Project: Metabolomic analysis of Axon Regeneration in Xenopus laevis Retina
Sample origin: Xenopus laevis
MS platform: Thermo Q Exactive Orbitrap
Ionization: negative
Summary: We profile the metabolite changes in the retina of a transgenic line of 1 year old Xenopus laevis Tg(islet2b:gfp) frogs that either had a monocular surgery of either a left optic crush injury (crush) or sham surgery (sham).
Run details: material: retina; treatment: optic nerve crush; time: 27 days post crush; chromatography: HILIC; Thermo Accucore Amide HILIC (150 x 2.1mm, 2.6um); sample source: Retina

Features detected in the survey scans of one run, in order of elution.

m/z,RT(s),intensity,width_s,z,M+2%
245.9472,64,4.9e3,3,-,-
161.8749,64,4.7e3,5,-,-
157.8621,64,4.6e3,4,-,-
144.8939,64,4.6e3,4,-,-
126.9039,64,4.5e3,7,-,-
206.7889,64,4.5e3,5,-,-
204.7911,64,4.3e3,5,-,-
195.8053,64,4.1e3,7,-,-
253.8267,64,4.0e3,19,-,-
177.8441,64,3.0e3,6,-,-
232.9316,64,2.8e3,7,-,-
116.9274,64,2.7e3,13,-,-
488.0748,64,2.7e3,14,-,-
211.0179,64,2.0e3,12,-,-
352.8537,64,2.0e3,8,-,-
218.0931,65,3.9e4,4,-,-
138.8591,65,3.7e4,3,-,-
68.9944,65,3.3e4,5,-,-
189.9309,65,3.2e4,3,-,-
221.8002,65,3.1e4,4,-,-
157.8715,65,2.9e4,4,-,-
126.8799,65,2.7e4,3,-,-
223.7983,65,2.7e4,4,-,-
137.0081,65,2.6e4,4,-,-
196.8108,65,2.0e4,16,-,-
231.9314,65,1.9e4,4,-,-
258.9159,65,1.9e4,4,-,-
235.9259,65,1.8e4,4,-,-
316.9480,65,1.6e4,4,-,-
179.9020,65,1.3e4,4,-,-
157.8702,65,1.3e4,5,-,-
129.9747,65,1.3e4,3,-,-
159.8443,65,1.2e4,3,-,-
230.7660,65,1.2e4,4,-,-
336.8589,65,1.2e4,5,-,-
232.7638,65,1.1e4,4,-,-
123.9009,65,1.1e4,5,-,-
159.8778,65,1.0e4,5,-,-
218.8168,65,9.9e3,4,-,-
176.8166,65,9.6e3,4,-,-
248.8870,65,9.6e3,5,-,-
256.0495,65,9.6e3,4,-,-
214.1345,65,8.3e3,4,-,-
188.9325,65,8.3e3,8,-,-
264.9346,65,8.3e3,3,-,-
234.7612,65,8.2e3,5,-,-
326.8300,65,7.7e3,8,-,-
145.9408,65,7.4e3,7,-,-
200.1188,65,7.2e3,3,-,-
185.8447,65,7.0e3,6,-,-
238.8580,65,6.9e3,5,-,-
197.8892,65,6.7e3,6,-,-
161.8490,65,6.7e3,5,-,-
422.2303,65,6.1e3,7,-,-
332.9222,65,6.0e3,13,-,-
328.1280,65,5.6e3,6,-,-
265.8509,65,5.5e3,5,-,-
300.0966,65,5.5e3,5,-,-
298.7406,65,5.3e3,7,-,-
316.8010,65,5.2e3,3,-,-
217.8652,65,5.2e3,4,-,-
162.8335,65,4.9e3,7,-,-
339.2000,65,4.8e3,14,-,-
173.0843,65,4.8e3,14,-,-
211.8304,65,4.6e3,5,-,-
152.9246,65,4.5e3,14,-,-
178.9036,65,4.5e3,10,-,-
194.9237,65,4.1e3,6,-,-
125.8718,65,4.0e3,5,-,-
258.8191,65,3.8e3,14,-,-
452.9232,65,3.8e3,15,-,-
236.7587,65,3.6e3,5,-,-
267.8481,65,3.4e3,14,-,-
125.8981,65,3.3e3,16,-,-
240.8552,65,3.2e3,5,-,-
182.8993,65,2.9e3,16,-,-
321.1028,65,2.8e3,7,-,-
179.8407,65,2.7e3,10,-,-
208.7860,65,2.7e3,12,-,-
195.8042,65,2.4e3,21,-,-
124.8846,65,1.6e3,9,-,-
138.8591,70,2.3e4,8,-,-
139.0009,70,2.2e4,6,-,-
159.8592,70,3.5e3,9,-,-
520.9106,70,2.6e3,16,-,-
82.9706,73,3.7e4,8,-,-
421.2269,73,3.5e4,4,1,-
137.0081,73,3.5e4,4,-,-
191.8545,73,3.5e4,4,-,-
138.8591,73,3.3e4,5,-,-
186.0013,73,3.1e4,5,-,-
248.9605,73,3.0e4,4,-,-
139.0010,73,2.7e4,6,-,-
198.8078,73,2.7e4,20,-,-
128.9585,73,2.6e4,4,-,-
68.9944,73,2.5e4,10,-,-
189.9309,73,2.3e4,4,-,-
157.8716,73,2.1e4,4,-,-
107.9927,73,2.1e4,6,-,-
146.9377,73,1.9e4,4,-,-
